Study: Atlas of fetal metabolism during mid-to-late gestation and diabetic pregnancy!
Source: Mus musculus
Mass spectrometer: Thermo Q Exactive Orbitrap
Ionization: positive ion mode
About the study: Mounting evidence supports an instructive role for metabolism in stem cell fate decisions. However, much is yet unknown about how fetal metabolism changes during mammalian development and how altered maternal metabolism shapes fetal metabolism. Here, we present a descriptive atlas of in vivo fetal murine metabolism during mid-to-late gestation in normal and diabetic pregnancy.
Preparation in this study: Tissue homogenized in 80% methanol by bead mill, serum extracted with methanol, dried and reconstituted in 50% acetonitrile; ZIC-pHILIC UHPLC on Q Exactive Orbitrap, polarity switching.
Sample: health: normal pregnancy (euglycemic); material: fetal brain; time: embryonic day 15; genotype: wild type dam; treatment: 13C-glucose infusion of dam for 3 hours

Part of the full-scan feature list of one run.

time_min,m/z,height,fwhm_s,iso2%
4.17,480.1595,1.8e4,16,-
4.17,227.1128,1.4e4,13,-
4.23,158.0805,8.3e4,125,-
4.23,119.0700,6.5e4,23,-
4.23,176.0910,5.1e4,112,-
4.23,258.0797,4.5e4,19,-
4.23,252.1237,4.0e4,22,-
4.23,269.0729,3.2e4,32,-
4.23,159.0619,2.8e4,32,-
4.23,139.0973,2.6e4,13,-
4.23,255.1331,2.4e4,26,-
4.23,254.1388,2.2e4,16,-
4.23,194.0473,1.8e4,19,-
4.23,231.1328,1.3e4,29,-
4.28,212.0119,9.6e4,137,-
4.28,231.1068,6.0e4,33,-
4.28,137.0030,5.1e4,16,-
4.28,137.0273,5.0e4,32,-
4.28,250.1033,4.8e4,20,-
4.28,137.0388,3.4e4,13,-
4.28,154.0714,2.8e4,60,-
4.28,275.1584,1.9e4,16,-
4.28,178.0854,1.7e4,32,-
4.28,171.0879,1.5e4,74,-
4.28,251.0531,1.5e4,29,-
4.34,138.0423,1.1e5,23,-
4.34,148.0961,8.9e4,29,-
4.34,85.0271,5.1e4,13,-
4.34,267.1323,4.7e4,39,-
4.34,128.0702,3.1e4,99,-
4.34,362.1185,2.8e4,20,-
4.34,362.0838,2.0e4,25,-
4.34,129.0656,1.6e4,16,-
4.34,384.1741,1.5e4,19,-
4.39,222.1065,2.1e5,29,15
4.39,132.1193,2.0e5,35,-
4.39,220.0996,1.4e5,26,-
4.39,212.1112,1.3e5,20,-
4.39,200.2365,1.3e5,39,-
4.39,168.0760,1.3e5,35,-
4.39,221.1031,1.2e5,32,-
4.39,132.0947,9.5e4,29,-
4.39,186.0865,7.2e4,32,-
4.39,132.0796,7.2e4,19,-
4.39,307.1494,6.4e4,35,-
4.39,129.1020,5.8e4,13,-
4.39,137.0398,5.3e4,23,-
4.39,132.1145,4.1e4,16,-
4.39,298.1842,3.8e4,16,-
4.39,601.3311,3.7e4,42,-
4.39,160.0304,3.6e4,32,-
4.39,273.0827,3.4e4,20,-
4.39,210.0778,3.0e4,26,-
4.39,438.1945,1.9e4,16,-
4.39,210.1117,1.4e4,19,-
4.44,204.0856,2.0e5,22,-
4.44,231.0728,1.6e5,32,-
4.44,192.0645,1.4e5,29,-
4.44,345.1287,1.1e5,16,-
4.44,204.0416,9.5e4,10,-
4.44,116.0704,9.3e4,39,-
4.44,350.1901,7.2e4,26,-
4.44,258.0933,5.5e4,26,-
4.44,173.1276,5.4e4,35,-
4.44,326.1793,4.7e4,26,-
4.44,136.0751,4.7e4,26,-
4.44,269.1358,3.7e4,29,-
4.44,233.1120,3.6e4,51,-
4.44,232.1279,3.6e4,38,-
4.44,176.0651,3.6e4,32,-
4.44,161.0914,3.5e4,26,-
4.44,350.1424,3.5e4,23,-
4.44,137.0877,3.3e4,23,-
4.44,162.0976,3.3e4,19,-
4.44,221.0908,3.1e4,26,-
4.44,243.0850,3.1e4,19,-
4.44,253.1278,2.9e4,42,-
4.44,444.2680,2.5e4,22,-
4.44,200.0534,2.5e4,26,-
4.44,144.1472,2.1e4,23,-
4.50,370.2316,1.9e5,42,-
4.50,130.0494,1.8e5,44,-
4.50,204.0802,1.3e5,26,-
4.50,198.0864,1.1e5,32,-
4.50,244.0883,7.8e4,26,-
4.50,132.0810,7.2e4,19,-
4.50,190.0815,6.9e4,26,-
4.50,420.1776,6.9e4,22,-
4.50,184.0570,6.8e4,29,-
4.50,299.1165,5.8e4,48,-
4.50,206.0864,4.5e4,23,-
4.50,242.0818,4.4e4,22,-
4.50,132.0563,4.3e4,35,-
4.50,373.1618,4.2e4,23,-
4.50,300.1194,4.0e4,16,-
4.50,131.0528,3.8e4,22,-
4.50,197.0774,3.8e4,26,-
4.50,353.2001,3.5e4,22,-
4.50,147.0556,3.0e4,29,-
4.50,351.1932,2.9e4,16,-
4.50,322.1591,2.4e4,26,-
4.55,132.0606,1.9e5,38,-
4.55,204.1970,1.9e5,35,-
4.55,204.1092,1.8e5,32,-
4.55,175.0009,1.6e5,35,-
4.55,241.0783,1.4e5,32,-
4.55,145.0489,1.2e5,35,-
4.55,76.0760,1.2e5,29,-
4.55,206.0508,1.2e5,35,-
4.55,295.0646,8.2e4,32,-
4.55,200.1752,8.0e4,22,-
4.55,205.0467,6.4e4,28,-
4.55,514.3092,6.2e4,35,-
4.55,207.1256,4.2e4,32,-
4.55,325.1773,2.3e4,16,-
4.55,409.0659,1.9e4,16,-
4.61,187.1069,1.5e5,32,-
4.61,102.0662,8.7e4,29,-
4.61,122.0687,7.8e4,16,-
4.61,132.1226,6.7e4,22,-
4.61,102.0906,5.4e4,35,-
4.61,100.1114,4.9e4,35,-
4.61,413.1390,4.9e4,32,-
4.61,203.8886,4.2e4,22,-
4.61,399.0170,4.1e4,29,-
4.61,307.0918,3.1e4,19,-
4.61,257.0522,2.8e4,29,-
4.66,206.1590,2.1e5,35,-
4.66,206.1387,2.0e5,32,-
4.66,204.1024,1.9e5,32,-
4.66,204.1349,1.9e5,35,-
4.66,132.1056,1.6e5,44,-
4.66,204.0949,1.4e5,22,-
4.66,206.2065,1.3e5,32,-
4.66,132.1118,8.6e4,41,-
4.66,132.0911,7.6e4,38,-
4.66,87.1000,7.0e4,39,-
4.66,205.1337,6.9e4,19,-
4.66,354.2831,2.3e4,137,-
4.71,211.0679,2.1e5,25,-
4.71,320.1798,1.3e5,25,-
4.71,204.1063,1.1e5,38,-
4.71,186.1117,1.1e5,35,-
4.71,202.1179,1.1e5,38,-
4.71,206.1638,1.0e5,19,-
4.71,132.1081,8.2e4,44,-
4.71,217.1170,7.6e4,44,-
4.71,321.0400,4.4e4,35,-
4.71,91.2861,3.0e4,38,-
4.71,186.0638,2.8e4,22,-
4.76,193.0939,1.6e5,73,-
4.76,132.1428,1.4e5,19,-
4.76,204.1464,1.2e5,19,-
4.76,206.2091,9.4e4,22,-
4.76,150.1077,9.4e4,37,-
4.76,423.1807,6.1e4,209,-
4.76,207.1259,4.9e4,19,-
4.76,206.1679,4.1e4,26,-
4.76,135.0661,2.7e4,95,-
4.81,118.0765,2.2e5,16,-
4.81,150.1058,1.7e5,16,-
4.81,118.0963,1.6e5,22,-
4.81,150.0794,1.6e5,16,-
4.81,150.0639,1.6e5,31,-
4.81,204.1406,1.5e5,10,-
4.81,321.2001,1.2e5,19,-
4.81,338.1361,7.5e4,22,-
4.81,209.0676,6.8e4,70,-
4.81,235.0792,6.6e4,79,-
4.81,388.1876,6.6e4,31,-
4.81,445.1622,6.5e4,64,-
4.81,261.1196,5.6e4,76,-
4.81,418.1365,5.0e4,25,-
4.81,150.0825,4.8e4,25,-
4.81,194.0213,4.7e4,16,-
4.81,323.2067,4.7e4,19,-
4.81,172.0596,4.6e4,31,-
4.81,205.1177,4.5e4,28,-
4.81,227.0413,3.0e4,19,-
4.81,84.0807,1.5e4,25,-
4.87,151.0572,1.7e5,28,-
4.87,291.0683,1.6e5,19,-
4.87,176.1386,8.5e4,25,-
4.87,151.0545,8.3e4,28,-
4.87,392.1460,7.1e4,31,-
4.87,307.0421,6.7e4,22,-
4.87,342.3095,4.5e4,35,-
4.87,288.1902,3.8e4,25,-
4.87,170.0414,3.4e4,13,-
4.87,250.0909,3.4e4,22,-
4.87,193.1539,2.9e4,22,-
4.92,150.0085,1.8e5,19,-
4.92,118.0929,1.4e5,31,-
4.92,150.0658,8.3e4,34,-
4.92,252.1613,7.7e4,34,-
4.92,400.1803,4.1e4,25,-
4.92,155.0443,2.7e4,37,-
4.92,268.1024,2.3e4,28,-
4.92,97.9913,1.4e4,37,-
4.97,118.1036,2.2e5,28,-
